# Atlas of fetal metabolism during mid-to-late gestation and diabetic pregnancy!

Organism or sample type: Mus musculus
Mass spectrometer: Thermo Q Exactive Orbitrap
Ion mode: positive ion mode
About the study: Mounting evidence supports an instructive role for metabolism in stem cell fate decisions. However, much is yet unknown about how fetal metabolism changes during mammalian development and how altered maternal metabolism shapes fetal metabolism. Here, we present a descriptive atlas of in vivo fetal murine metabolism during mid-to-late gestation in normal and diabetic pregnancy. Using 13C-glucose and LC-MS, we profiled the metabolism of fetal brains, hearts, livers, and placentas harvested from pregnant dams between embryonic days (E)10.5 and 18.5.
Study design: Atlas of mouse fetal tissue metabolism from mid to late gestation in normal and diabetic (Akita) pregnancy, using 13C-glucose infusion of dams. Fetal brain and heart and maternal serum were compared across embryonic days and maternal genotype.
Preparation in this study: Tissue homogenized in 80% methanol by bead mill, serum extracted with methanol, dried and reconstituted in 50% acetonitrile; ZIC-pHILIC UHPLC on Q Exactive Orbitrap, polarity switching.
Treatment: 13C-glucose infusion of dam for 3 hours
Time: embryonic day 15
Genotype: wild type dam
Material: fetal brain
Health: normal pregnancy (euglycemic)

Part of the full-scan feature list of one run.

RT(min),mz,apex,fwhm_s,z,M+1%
22.55,240.997,5.7e3,149,-,-
22.55,312.999,4.8e3,31,-,-
22.55,224.075,4.8e3,21,-,-
22.62,139.017,1.5e5,194,1,4
22.62,166.046,8.1e4,218,1,12
22.62,137.983,4.5e4,166,-,-
22.62,122.006,4.1e4,163,-,-
22.62,97.991,4.0e4,184,-,-
22.62,120.972,4.0e4,163,-,-
22.62,203.955,3.0e4,163,-,-
22.62,136.949,2.3e4,156,-,-
22.62,96.957,1.6e4,156,-,-
22.62,197.008,1.6e4,125,-,-
22.62,198.096,1.0e4,160,-,-
22.62,304.935,8.8e3,146,-,-
22.62,261.945,7.8e3,146,-,-
22.62,165.070,6.9e3,184,-,-
22.62,220.919,6.4e3,142,-,-
22.62,124.004,5.9e3,149,-,-
22.62,125.019,4.9e3,111,-,-
22.68,186.943,4.8e4,163,-,-
22.68,202.921,4.3e4,159,-,-
22.68,162.928,4.0e4,159,-,-
22.68,274.056,2.3e4,159,-,-
22.68,226.935,2.1e4,156,-,-
22.68,291.067,2.0e4,152,-,-
22.68,275.090,1.9e4,155,-,-
22.68,290.033,1.8e4,162,-,-
22.68,268.892,1.4e4,156,-,-
22.68,356.004,1.0e4,149,-,-
22.68,340.027,7.3e3,146,-,-
22.68,260.911,7.0e3,142,-,-
22.73,128.953,8.9e4,176,-,-
22.73,168.945,4.0e4,173,-,-
22.73,163.032,1.7e4,166,-,-
22.73,166.974,1.4e4,169,-,-
22.73,296.050,1.2e4,27,-,-
22.73,192.167,1.1e4,13,-,-
22.73,200.931,8.2e3,131,-,-
22.73,268.103,7.0e3,138,-,-
22.79,212.060,9.8e4,41,-,-
22.79,212.084,7.6e4,211,-,-
22.79,212.105,7.1e4,197,-,-
22.79,212.131,5.8e4,13,-,-
22.79,212.103,5.6e4,58,-,-
22.79,256.058,4.1e4,173,-,-
22.79,215.093,3.5e4,224,-,-
22.79,418.891,2.6e4,166,-,-
22.79,212.108,2.4e4,207,-,-
22.79,378.899,1.9e4,172,-,-
22.79,212.033,1.8e4,165,-,-
22.79,212.111,1.7e4,123,-,-
22.79,126.052,1.5e4,34,-,-
22.79,482.403,1.4e4,20,-,-
22.79,212.120,1.4e4,51,-,-
22.79,202.068,1.1e4,149,-,-
22.79,340.040,8.4e3,20,-,-
22.84,214.098,7.5e4,214,-,-
22.84,332.278,4.3e4,20,1,20
22.84,304.247,4.3e4,23,-,-
22.84,346.980,3.3e4,172,-,-
22.84,374.902,2.5e4,172,-,-
22.84,212.053,2.1e4,30,-,-
22.84,306.299,2.0e4,20,-,-
22.84,394.351,1.9e4,20,-,-
22.84,438.377,1.8e4,23,-,-
22.84,350.325,1.7e4,20,-,-
22.84,335.156,1.6e4,26,-,-
22.84,173.128,1.5e4,211,-,-
22.84,452.879,1.5e4,26,-,-
22.84,299.257,1.5e4,27,-,-
22.84,373.943,1.4e4,158,-,-
22.84,328.200,1.3e4,20,-,-
22.84,286.200,1.2e4,26,-,-
22.84,243.137,1.2e4,30,-,-
22.84,316.187,1.2e4,17,-,-
22.84,287.220,1.2e4,23,-,-
22.84,445.163,1.1e4,33,-,-
22.84,221.016,1.0e4,37,-,-
22.84,380.335,9.7e3,13,-,-
22.84,392.286,9.0e3,30,-,-
22.84,267.171,8.6e3,13,-,-
22.90,290.268,1.6e5,20,1,18
22.90,149.023,1.6e5,23,1,8
22.90,447.912,1.2e5,16,-,-
22.90,432.236,1.1e5,20,1,26
22.90,449.910,1.0e5,16,-,-
22.90,430.886,9.9e4,16,-,-
22.90,278.210,9.3e4,20,1,16
22.90,432.883,7.5e4,16,-,-
22.90,415.209,7.0e4,20,1,26
22.90,445.916,6.1e4,16,-,-
22.90,327.006,5.7e4,23,-,-
22.90,205.085,5.6e4,23,-,-
22.90,272.257,5.0e4,20,-,-
22.90,428.889,4.8e4,16,-,-
22.90,295.237,4.4e4,20,-,-
22.90,190.049,4.3e4,23,-,-
22.90,315.157,3.9e4,30,-,-
22.90,451.907,3.9e4,16,-,-
22.90,351.936,3.7e4,169,-,-
22.90,315.251,3.7e4,20,-,-
22.90,258.241,3.6e4,20,-,-
22.90,223.096,3.6e4,23,-,-
22.90,406.220,3.6e4,26,-,-
22.90,244.226,3.5e4,20,-,-
22.90,318.299,3.5e4,20,-,-
22.90,300.288,3.3e4,20,-,-
22.90,288.252,3.2e4,20,-,-
22.90,258.205,3.0e4,23,-,-
22.90,353.265,3.0e4,16,-,-
22.90,434.880,2.9e4,16,-,-
22.90,423.247,2.9e4,26,-,-
22.90,212.081,2.9e4,30,-,-
22.90,256.226,2.6e4,20,-,-
22.90,267.205,2.5e4,16,-,-
22.90,370.232,2.4e4,26,-,-
22.90,196.080,2.3e4,221,-,-
22.90,222.148,2.3e4,23,-,-
22.90,297.158,2.3e4,26,-,-
22.90,375.935,2.1e4,30,-,-
22.90,216.195,2.1e4,20,-,-
22.90,249.184,1.9e4,20,-,-
22.90,217.179,1.9e4,30,-,-
22.90,255.231,1.8e4,20,-,-
22.90,177.127,1.7e4,20,-,-
22.90,286.273,1.7e4,23,-,-
22.90,316.283,1.7e4,23,-,-
22.90,545.996,1.7e4,26,-,-
22.90,212.077,1.7e4,102,-,-
22.90,230.210,1.6e4,16,-,-
22.90,107.070,1.5e4,671,-,-
22.90,262.237,1.5e4,23,-,-
22.90,166.086,1.5e4,33,-,-
22.90,246.195,1.4e4,20,-,-
22.90,212.049,1.4e4,33,-,-
22.90,201.184,1.4e4,20,-,-
22.90,257.221,1.4e4,20,-,-
22.90,270.278,1.4e4,23,-,-
22.90,91.054,1.3e4,16,-,-
22.90,213.184,1.3e4,30,-,-
22.90,408.367,1.3e4,20,-,-
22.90,348.309,1.2e4,13,-,-
22.90,293.221,1.2e4,17,-,-
22.90,292.283,1.2e4,13,-,-
22.90,95.061,1.2e4,69,-,-
22.90,294.205,1.2e4,17,-,-
22.90,240.195,1.2e4,16,-,-
22.90,364.340,1.1e4,13,-,-
22.90,268.189,1.1e4,17,-,-
22.90,453.903,1.0e4,20,-,-
22.90,146.117,1.0e4,37,-,-
22.90,239.127,1.0e4,17,-,-
22.90,147.112,9.9e3,58,-,-
22.90,225.184,9.7e3,13,-,-
22.90,421.171,8.9e3,30,-,-
22.90,212.164,8.9e3,13,-,-
22.90,346.030,8.8e3,13,-,-
22.90,155.117,7.5e3,34,-,-
22.95,400.242,2.0e5,26,1,21
22.95,238.179,1.1e5,20,1,15
22.95,117.070,9.4e4,23,1,15
22.95,250.179,9.4e4,20,1,18
22.95,383.216,8.9e4,26,1,21
22.95,212.127,7.7e4,23,-,-
22.95,158.153,7.5e4,27,-,-
22.95,212.086,6.9e4,37,-,-
22.95,200.200,5.3e4,16,-,-
22.95,212.011,5.2e4,41,-,-
22.95,405.198,4.6e4,26,1,23
22.95,330.168,4.5e4,23,-,-
22.95,200.164,4.4e4,27,-,-
22.95,214.179,3.6e4,23,-,-
22.95,224.200,3.5e4,20,-,-
22.95,186.185,3.3e4,20,-,-
22.95,211.169,2.9e4,23,-,-
22.95,330.216,2.8e4,23,-,-
22.95,231.115,2.8e4,30,-,-
22.95,225.195,2.3e4,23,-,-
22.95,680.477,2.3e4,16,-,-
22.95,214.216,2.2e4,13,-,-
22.95,251.174,2.1e4,16,-,-
22.95,355.366,2.1e4,16,-,-
22.95,198.185,2.1e4,20,-,-
22.95,381.295,2.0e4,16,-,-
22.95,219.098,1.9e4,20,-,-
22.95,353.205,1.9e4,26,-,-
22.95,261.158,1.9e4,26,-,-
22.95,241.085,1.8e4,16,-,-
22.95,161.095,1.8e4,20,-,-
22.95,162.112,1.8e4,26,-,-
22.95,336.325,1.7e4,16,-,-
22.95,226.179,1.6e4,23,-,-
22.95,310.200,1.6e4,23,-,-
22.95,284.195,1.6e4,30,-,-
22.95,227.199,1.5e4,26,-,-
22.95,144.138,1.5e4,23,-,-
22.95,370.980,1.5e4,41,-,-
22.95,163.075,1.5e4,27,-,-
22.95,193.158,1.5e4,20,-,-
22.95,318.937,1.4e4,33,-,-
22.95,174.148,1.4e4,26,-,-
22.95,156.138,1.4e4,30,-,-
22.95,242.210,1.4e4,20,-,-
22.95,170.153,1.3e4,16,-,-
22.95,336.179,1.3e4,23,-,-
22.95,313.982,1.3e4,37,-,-
22.95,283.262,1.3e4,20,-,-
22.95,223.168,1.3e4,23,-,-
22.95,253.190,1.3e4,13,-,-
22.95,232.190,1.2e4,20,-,-
22.95,204.159,1.2e4,30,-,-
22.95,388.210,1.2e4,20,-,-
22.95,212.074,1.1e4,48,-,-
22.95,201.159,1.1e4,30,-,-
22.95,234.184,1.1e4,16,-,-
22.95,241.215,1.1e4,13,-,-
22.95,310.309,1.1e4,13,-,-
22.95,236.163,1.0e4,13,-,-
22.95,179.106,1.0e4,26,-,-
22.95,265.190,9.5e3,13,-,-
22.95,119.085,9.3e3,33,-,-
22.95,168.138,8.9e3,168,-,-
22.95,541.041,8.5e3,20,-,-
22.95,188.164,7.3e3,30,-,-
23.01,237.195,2.2e5,23,1,15
23.01,338.340,1.7e5,20,1,24
23.01,249.195,1.3e5,20,1,16
23.01,256.262,1.0e5,16,1,21
23.01,236.073,6.9e4,27,-,-
23.01,112.087,5.3e4,66,-,-
23.01,210.185,5.1e4,20,-,-
23.01,188.957,4.5e4,23,-,-
23.01,172.169,4.5e4,23,-,-
23.01,190.957,4.2e4,23,-,-
23.01,220.169,4.0e4,16,-,-
23.01,151.086,3.5e4,23,-,-
23.01,212.058,3.4e4,14,-,-
23.01,181.133,3.4e4,20,-,-
23.01,227.211,2.7e4,30,-,-
23.01,180.101,2.5e4,27,-,-
23.01,242.247,2.2e4,16,-,-
23.01,223.179,1.9e4,13,-,-
23.01,230.117,1.7e4,23,-,-
23.01,194.153,1.7e4,34,-,-
23.01,219.046,1.7e4,20,-,-
23.01,400.886,1.7e4,37,-,-
23.01,165.102,1.6e4,23,-,-
23.01,284.293,1.6e4,23,-,-
23.01,396.914,1.6e4,66,-,-
23.01,433.355,1.5e4,17,-,-
23.01,222.184,1.3e4,13,-,-
23.01,269.184,1.2e4,13,-,-
23.01,154.122,1.1e4,27,-,-
23.01,182.117,1.1e4,34,-,-
23.01,166.122,9.3e3,20,-,-
23.01,178.122,7.2e3,20,-,-
23.06,169.133,6.6e4,30,-,-
23.06,236.200,2.0e4,17,-,-
23.06,250.987,1.6e4,14,-,-
23.06,162.091,1.5e4,20,-,-
23.06,226.121,1.4e4,14,-,-
23.06,186.952,1.2e4,125,-,-
23.06,164.106,9.0e3,14,-,-
23.06,179.117,8.3e3,35,-,-
23.12,220.132,1.0e5,20,1,14
23.12,202.122,8.9e4,21,-,-
23.12,147.076,1.8e4,120,-,-
23.12,195.185,1.6e4,17,-,-
23.12,181.169,1.6e4,14,-,-
23.18,246.242,2.2e5,18,1,14
23.18,158.096,2.4e4,27,-,-
23.18,226.158,2.0e4,14,-,-
23.18,132.076,1.9e4,103,-,-
23.18,391.958,1.3e4,203,-,-
23.18,198.091,1.2e4,14,-,-
23.18,139.122,9.6e3,17,-,-
23.18,219.148,9.4e3,61,-,-
23.18,313.320,9.1e3,18,-,-
23.18,250.190,6.9e3,28,-,-
23.23,218.210,7.0e4,21,1,13
23.23,122.060,5.5e4,24,-,-
23.23,308.089,1.7e4,81,-,-
23.23,144.080,1.5e4,21,-,-
23.23,195.112,1.2e4,21,-,-
23.23,212.009,8.7e3,21,-,-
23.23,614.569,7.5e3,39,-,-
23.23,285.289,6.4e3,14,-,-
23.23,234.090,5.7e3,21,-,-
23.23,81.017,4.7e3,274,-,-
23.29,184.169,2.1e4,35,-,-
23.29,138.066,1.7e4,49,-,-
23.29,198.054,8.6e3,14,-,-
23.29,117.138,7.8e3,276,-,-
23.35,212.178,2.7e4,58,-,-
23.35,295.971,5.8e3,215,-,-
23.35,147.055,5.7e3,21,-,-
23.41,212.067,3.9e3,36,-,-
23.41,113.060,3.3e3,25,-,-
23.47,371.027,5.0e3,112,-,-
23.47,642.599,4.2e3,33,-,-
23.53,151.032,6.3e3,18,-,-
23.59,169.001,1.0e4,122,-,-
23.59,181.996,8.8e3,129,-,-
23.59,270.314,7.9e3,47,-,-
23.59,298.345,6.0e3,43,-,-
23.59,216.941,3.9e3,58,-,-
23.65,178.985,4.1e4,140,-,-
23.65,200.967,1.8e4,164,-,-
23.65,171.106,4.4e3,40,-,-
23.65,241.143,3.8e3,36,-,-
23.65,157.133,3.5e3,40,-,-
23.71,164.970,8.6e3,128,-,-
23.71,170.997,4.4e3,72,-,-
23.71,183.017,3.5e3,51,-,-
23.71,330.215,3.4e3,40,-,-
23.77,214.252,1.8e4,65,-,-
23.77,180.981,1.4e4,147,-,-
23.77,196.994,4.6e3,83,-,-
23.77,191.127,3.4e3,25,-,-
23.77,495.932,3.3e3,58,-,-
23.83,242.283,2.3e4,54,1,20
23.83,212.024,5.6e3,115,-,-
23.83,188.947,4.1e3,76,-,-
23.83,126.022,3.4e3,22,-,-
23.83,149.063,2.9e3,33,-,-
23.89,193.001,8.0e4,126,-,-
23.89,196.012,1.3e4,133,-,-
23.89,212.074,8.2e3,80,-,-
23.89,202.963,6.5e3,130,-,-
23.89,209.012,4.4e3,84,-,-
23.89,421.320,3.7e3,83,-,-
23.89,213.195,3.5e3,25,-,-
23.95,181.014,3.9e3,58,-,-
23.95,183.992,3.6e3,61,-,-
23.95,225.183,3.4e3,36,-,-
24.01,210.028,1.2e4,126,-,-
24.08,194.997,3.1e4,130,-,-
24.08,214.983,1.2e4,151,-,-
24.08,207.017,1.2e4,129,-,-
24.08,216.978,5.0e3,76,-,-
24.08,343.204,3.1e3,62,-,-
24.13,244.262,4.7e3,29,-,-
24.26,194.004,6.2e3,105,-,-
24.26,193.143,4.0e3,83,-,-
24.37,309.179,3.8e3,84,-,-
24.37,198.148,3.7e3,76,-,-
24.37,361.173,3.6e3,47,-,-
24.37,364.340,3.3e3,43,-,-
24.43,297.241,3.2e3,36,-,-
24.50,344.225,3.6e3,36,-,-
24.50,323.168,3.5e3,36,-,-
24.50,570.455,3.1e3,58,-,-
24.56,212.175,2.0e4,69,-,-
24.68,143.070,4.0e3,72,-,-
24.68,191.127,3.3e3,22,-,-
24.74,212.015,1.4e4,62,-,-
24.74,230.130,5.3e3,36,-,-
24.74,199.096,3.7e3,83,-,-
24.80,194.153,1.1e4,54,-,-
24.80,269.210,3.7e3,80,-,-
24.80,194.128,3.6e3,33,-,-
24.86,171.104,5.0e3,72,-,-
24.86,468.387,3.8e3,54,-,-
24.86,155.081,3.6e3,25,-,-
24.86,347.194,3.6e3,32,-,-
24.92,212.176,2.1e4,36,-,-
24.92,258.278,5.5e3,69,-,-
24.92,177.085,4.5e3,200,-,-
24.92,239.236,3.6e3,43,-,-
24.92,330.215,3.3e3,54,-,-
25.04,215.157,4.7e3,83,-,-
25.04,324.142,4.1e3,87,-,-
25.04,371.314,3.8e3,80,-,-
25.04,253.147,3.5e3,43,-,-
25.22,409.242,6.7e3,232,-,-
25.28,205.143,3.4e3,22,-,-
25.28,113.060,3.3e3,36,-,-
25.33,327.076,4.8e3,32,-,-
25.33,138.091,4.2e3,129,-,-
25.40,230.247,6.2e4,39,1,15
25.40,171.120,7.9e3,165,-,-
25.40,241.215,4.4e3,72,-,-
25.40,191.127,3.9e3,36,-,-
25.40,209.059,3.6e3,22,-,-
25.40,199.132,3.4e3,18,-,-
25.40,246.169,3.3e3,25,-,-
25.46,212.090,5.1e4,25,-,-
25.46,239.128,5.5e3,252,-,-
25.46,251.126,4.7e3,232,-,-
25.46,252.048,4.7e3,57,-,-
25.46,331.185,3.8e3,97,-,-
25.46,294.132,3.6e3,116,-,-
25.52,161.117,4.4e3,86,-,-
25.52,421.319,4.3e3,32,-,-
25.52,152.070,3.8e3,32,-,-
25.52,184.096,3.6e3,39,-,-
25.52,300.927,3.5e3,86,-,-
25.58,157.133,4.0e3,72,-,-
25.58,139.075,3.8e3,72,-,-
